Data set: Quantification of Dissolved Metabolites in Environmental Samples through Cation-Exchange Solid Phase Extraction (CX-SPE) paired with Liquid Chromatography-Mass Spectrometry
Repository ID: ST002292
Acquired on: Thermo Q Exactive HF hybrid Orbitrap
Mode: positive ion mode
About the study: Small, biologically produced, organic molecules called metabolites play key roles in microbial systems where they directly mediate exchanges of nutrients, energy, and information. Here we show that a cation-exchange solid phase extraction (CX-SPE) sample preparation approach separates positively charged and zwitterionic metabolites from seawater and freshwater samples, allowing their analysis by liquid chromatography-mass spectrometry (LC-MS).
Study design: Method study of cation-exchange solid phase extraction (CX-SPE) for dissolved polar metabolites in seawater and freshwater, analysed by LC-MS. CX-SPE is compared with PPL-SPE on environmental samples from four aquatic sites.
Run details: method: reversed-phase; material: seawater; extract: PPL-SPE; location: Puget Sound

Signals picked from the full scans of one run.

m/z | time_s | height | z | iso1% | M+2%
234.947 | 52 | 9.5e4 | - | - | -
123.117 | 52 | 9.3e4 | - | - | -
283.933 | 52 | 8.6e4 | - | - | -
111.969 | 52 | 8.5e4 | - | - | -
297.898 | 52 | 7.2e4 | - | - | -
217.089 | 52 | 3.3e5 | - | - | -
561.918 | 52 | 1.1e5 | - | - | -
114.972 | 52 | 1.0e5 | - | - | -
145.076 | 52 | 8.9e4 | - | - | -
177.948 | 52 | 7.3e4 | - | - | -
230.085 | 52 | 6.7e4 | - | - | -
144.605 | 53 | 4.3e5 | - | - | -
175.119 | 53 | 4.1e5 | - | - | -
99.056 | 53 | 2.9e5 | - | - | -
288.203 | 53 | 2.2e5 | - | - | -
99.081 | 53 | 2.0e5 | - | - | -
146.118 | 53 | 1.9e5 | - | - | -
176.972 | 53 | 1.3e5 | - | - | -
200.973 | 53 | 8.0e4 | - | - | -
223.989 | 53 | 6.7e4 | - | - | -
219.048 | 53 | 4.3e5 | 1 | 12 | -
195.959 | 53 | 2.9e5 | - | - | -
125.003 | 53 | 2.7e5 | - | - | -
149.941 | 53 | 2.6e5 | - | - | -
168.565 | 53 | 2.0e5 | - | - | -
213.970 | 53 | 1.4e5 | - | - | -
98.985 | 53 | 1.4e5 | - | - | -
137.060 | 53 | 7.9e4 | - | - | -
197.992 | 53 | 7.6e4 | - | - | -
162.008 | 53 | 7.6e4 | - | - | -
146.093 | 53 | 3.8e5 | - | - | -
106.992 | 53 | 2.7e5 | - | - | -
167.093 | 53 | 1.7e5 | - | - | -
134.987 | 53 | 1.7e5 | - | - | -
168.096 | 53 | 1.5e5 | - | - | -
120.981 | 53 | 1.2e5 | - | - | -
255.011 | 53 | 1.1e5 | - | - | -
90.948 | 53 | 9.7e4 | - | - | -
159.011 | 53 | 9.6e4 | - | - | -
181.053 | 53 | 6.7e4 | - | - | -
